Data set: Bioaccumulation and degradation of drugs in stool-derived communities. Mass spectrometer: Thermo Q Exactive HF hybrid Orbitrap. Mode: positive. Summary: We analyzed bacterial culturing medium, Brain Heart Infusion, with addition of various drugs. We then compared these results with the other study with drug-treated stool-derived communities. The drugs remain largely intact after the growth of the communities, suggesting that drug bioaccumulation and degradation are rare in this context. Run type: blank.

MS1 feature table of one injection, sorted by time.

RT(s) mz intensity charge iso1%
58 140.9913 6.3e4 - -
58 184.1334 5.9e4 - -
58 111.5222 7.6e4 - -
58 328.9036 6.1e4 - -
58 150.0584 3.0e5 - -
58 394.3527 8.1e4 - -
58 120.0257 6.3e4 - -
58 395.7957 6.1e4 - -
58 262.1650 5.9e4 - -
58 156.1019 4.8e4 - -
59 189.1420 2.2e5 - -
59 267.1720 8.8e4 - -
59 141.1023 7.5e4 - -
59 145.1224 7.4e4 - -
59 212.1183 7.3e4 - -
59 229.1546 6.6e4 - -
59 96.0811 5.0e4 - -
59 208.1695 4.4e4 - -
59 131.9301 1.3e5 - -
59 154.0863 1.1e5 - -
59 133.0319 8.6e4 - -
59 201.9992 8.4e4 - -
59 189.1235 8.4e4 - -
59 449.8141 8.3e4 - -
59 144.0656 7.6e4 - -
59 101.1077 7.1e4 - -
59 124.0615 6.4e4 - -
59 251.1276 5.2e4 - -
59 100.0397 5.2e4 - -
60 60.0813 9.6e4 - -
60 318.7925 1.3e5 - -
60 300.9207 1.2e5 - -
61 183.9846 2.2e5 - -
61 282.2793 8.9e4 - -
61 331.0024 8.5e4 - -
61 77.9993 7.2e4 - -
61 228.2323 6.9e4 - -
61 126.0916 6.3e4 - -
61 148.1121 6.2e4 - -
61 159.1575 5.9e4 - -
61 318.9078 5.5e4 - -
61 112.9563 5.4e4 - -
61 230.0847 5.3e4 - -
61 255.0064 1.6e5 - -
61 218.2115 8.0e4 - -
61 245.1285 7.0e4 - -
61 282.9105 6.5e4 - -
61 145.9792 5.9e4 - -
61 144.9889 5.5e4 - -
61 146.0601 7.7e4 - -
62 359.9102 1.6e5 - -
62 391.2845 9.8e4 - -
62 216.1384 7.8e4 - -
62 102.1229 7.7e4 - -
62 264.8732 5.7e4 - -
62 366.7981 5.3e4 - -
62 111.0807 5.2e4 - -
62 136.1122 8.8e4 - -
62 170.9611 7.2e4 - -
62 194.1177 6.9e4 - -
62 194.0813 6.4e4 - -
62 224.9887 5.6e4 - -
62 138.1027 4.5e4 - -
63 77.0395 1.0e5 - -
63 263.0578 7.6e4 - -
63 159.1493 5.7e4 - -
63 196.2213 8.8e4 - -
63 132.0961 8.7e4 - -
63 282.2795 6.2e4 - -
63 132.0657 5.3e4 - -
63 249.2063 4.3e4 - -
63 110.5221 2.6e5 - -
63 159.1210 7.3e4 - -
63 140.0707 5.6e4 - -
63 134.1062 5.6e4 - -
64 372.9781 1.3e5 - -
64 117.0742 7.9e4 - -
64 93.0742 7.3e4 - -
64 182.2937 5.3e4 - -
64 319.8889 4.8e4 - -
64 124.0623 4.8e4 - -
64 114.9650 4.7e4 - -
64 173.0008 9.9e4 - -
64 174.1278 9.1e4 - -
64 304.8919 9.1e4 - -
64 226.1802 8.4e4 - -
64 155.1179 8.2e4 - -
64 174.9571 6.2e4 - -
64 69.0453 5.6e4 - -
64 150.1279 5.5e4 - -
64 115.9796 4.8e4 - -
64 161.0922 4.7e4 - -
65 182.9696 1.1e5 - -
65 214.0705 8.1e4 - -
65 404.8162 7.7e4 - -
65 132.1299 6.6e4 - -
65 168.9196 6.5e4 - -
65 103.0546 5.7e4 - -
65 128.1071 4.8e5 - -
65 111.9847 8.0e4 - -
65 460.2696 8.0e4 - -
65 225.0152 7.8e4 - -
65 112.1123 6.4e4 - -
65 183.9850 1.7e5 - -
65 214.1054 9.4e4 - -
65 114.1280 6.9e4 - -
65 139.0755 4.8e4 - -
66 302.9159 3.2e5 - -
66 320.8844 1.8e5 - -
66 214.0803 1.5e5 - -
66 184.9893 1.2e5 - -
66 190.1228 4.7e4 - -
66 358.9626 7.0e4 - -
66 235.1541 7.0e4 - -
66 137.0710 6.8e4 - -
66 295.8708 6.0e4 - -
67 189.1420 2.1e5 - -
67 132.0958 8.4e4 - -
67 318.9076 6.9e4 - -
67 189.1135 6.0e4 - -
67 148.0871 5.9e4 - -
67 218.9812 5.8e4 - -
67 141.0911 5.6e4 - -
67 113.0600 4.6e4 - -
67 110.5221 2.5e5 - -
67 201.9760 6.4e4 - -
67 134.1062 5.4e4 - -
68 182.9407 1.4e5 - -
68 139.0727 1.3e5 - -
68 149.1172 6.2e4 - -
68 138.0551 6.2e4 - -
68 221.1382 5.8e4 - -
68 160.9692 5.1e4 - -
68 213.2148 4.7e4 - -
68 196.1194 9.4e4 - -
68 214.1091 8.8e4 - -
68 196.1540 7.3e4 - -
68 187.1442 6.2e4 - -
68 251.1278 6.0e4 - -
68 208.1909 5.7e4 - -
68 132.1104 4.7e4 - -
68 198.1768 1.9e5 - -
68 391.2843 8.8e4 - -
68 201.9992 7.3e4 - -
68 153.1023 6.8e4 - -
69 208.1544 1.4e5 - -
69 185.1148 1.2e5 - -
69 304.9166 7.3e4 - -
69 271.1667 6.5e4 - -
69 300.8972 5.5e4 - -
69 452.3950 4.4e4 - -
69 89.0714 8.6e4 - -
69 132.1082 8.1e4 - -
69 205.0860 6.6e4 - -
69 173.1285 5.7e4 - -
69 140.0707 5.6e4 - -
70 167.1009 2.3e5 - -
70 216.0953 1.3e5 - -
70 183.0289 1.1e5 - -
70 212.1182 9.9e4 - -
70 393.2199 7.1e4 - -
70 406.3291 6.9e4 - -
70 133.0319 6.8e4 - -
70 138.1026 6.8e4 - -
70 254.1400 6.7e4 - -
70 169.1224 6.1e4 - -
70 142.9590 1.4e5 - -
70 183.0003 8.4e4 - -
70 409.8204 7.2e4 - -
70 174.9570 6.1e4 - -
70 199.1442 5.7e4 - -
70 98.0139 5.1e4 - -
70 214.1014 1.5e5 - -
70 115.0949 1.3e5 - -
70 140.0431 1.2e5 - -
70 190.9785 6.2e4 - -
70 277.8604 5.9e4 - -
71 110.5221 2.4e5 - -
71 99.0136 8.6e4 - -
71 158.0965 7.4e4 - -
71 256.2635 4.5e4 - -
71 310.2223 3.8e4 - -
71 117.0661 9.4e4 - -
71 161.1173 6.1e4 - -
71 88.1277 5.6e4 - -
71 486.8464 5.0e4 - -
71 145.1223 4.0e4 - -
72 272.1505 6.8e4 - -
72 75.0558 5.4e4 - -
72 345.8944 2.1e5 - -
72 159.1210 6.9e4 - -
72 137.0710 6.7e4 - -
72 117.0912 6.4e4 - -
72 207.1592 6.1e4 - -
72 322.8831 5.2e4 - -
73 537.5357 4.0e5 - -
73 196.1803 1.6e5 - -
73 202.9751 1.3e5 - -
73 69.0453 9.5e4 - -
73 158.9724 6.5e4 - -
